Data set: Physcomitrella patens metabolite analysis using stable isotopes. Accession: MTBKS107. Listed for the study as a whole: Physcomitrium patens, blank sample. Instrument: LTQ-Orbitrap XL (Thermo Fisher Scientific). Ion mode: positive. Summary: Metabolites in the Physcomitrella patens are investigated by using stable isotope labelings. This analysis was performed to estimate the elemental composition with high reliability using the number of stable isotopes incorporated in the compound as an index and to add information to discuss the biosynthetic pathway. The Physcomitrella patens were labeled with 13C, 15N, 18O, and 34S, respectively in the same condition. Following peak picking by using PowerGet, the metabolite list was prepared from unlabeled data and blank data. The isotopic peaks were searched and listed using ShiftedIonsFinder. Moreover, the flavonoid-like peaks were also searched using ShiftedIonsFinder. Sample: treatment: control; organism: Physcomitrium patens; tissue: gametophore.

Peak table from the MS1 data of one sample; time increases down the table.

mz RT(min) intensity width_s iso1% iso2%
227.983 11.19 4.7e4 12 - -
260.975 11.19 3.9e4 12 - -
237.977 11.19 3.8e4 14 - -
199.988 11.19 3.7e4 12 - -
265.972 11.19 3.6e4 14 - -
219.948 11.19 3.1e4 12 - -
163.940 11.19 2.3e4 12 - -
186.981 11.19 2.3e4 12 - -
578.230 11.23 3.1e4 14 17 -
112.018 11.23 2.1e4 12 - -
158.003 11.39 7.4e4 20 - -
284.134 11.39 3.5e4 28 11 -
141.959 11.44 1.1e5 58 3 -
182.985 11.48 1.2e5 29 - -
358.134 11.48 5.7e4 16 13 -
330.060 11.48 2.5e4 13 - -
149.045 11.52 4.4e4 159 - -
323.097 11.52 2.4e4 16 13 -
158.003 11.57 7.6e4 26 - -
195.088 11.61 9.2e4 53 - -
227.035 11.61 4.7e4 201 - -
119.107 11.66 5.6e4 11 - -
251.124 11.66 2.9e4 46 10 -
282.119 11.66 2.5e4 33 - -
563.231 11.66 2.2e4 11 - -
274.176 11.70 3.5e4 18 10 -
119.107 11.79 5.8e4 172 - -
326.149 11.79 4.5e4 13 32 -
535.188 11.87 9.5e4 10 21 -
486.128 11.87 3.0e4 10 - -
170.081 11.91 3.8e4 13 - -
193.068 11.96 4.8e4 10 - -
221.092 11.96 3.5e4 10 - -
174.149 12.00 5.1e4 12 - -
245.077 12.00 3.5e4 10 - -
247.129 12.04 7.9e4 12 - -
165.055 12.04 5.8e4 9 6 -
190.071 12.04 2.7e4 14 - -
132.099 12.04 2.1e4 12 - -
182.985 12.07 1.3e5 34 - -
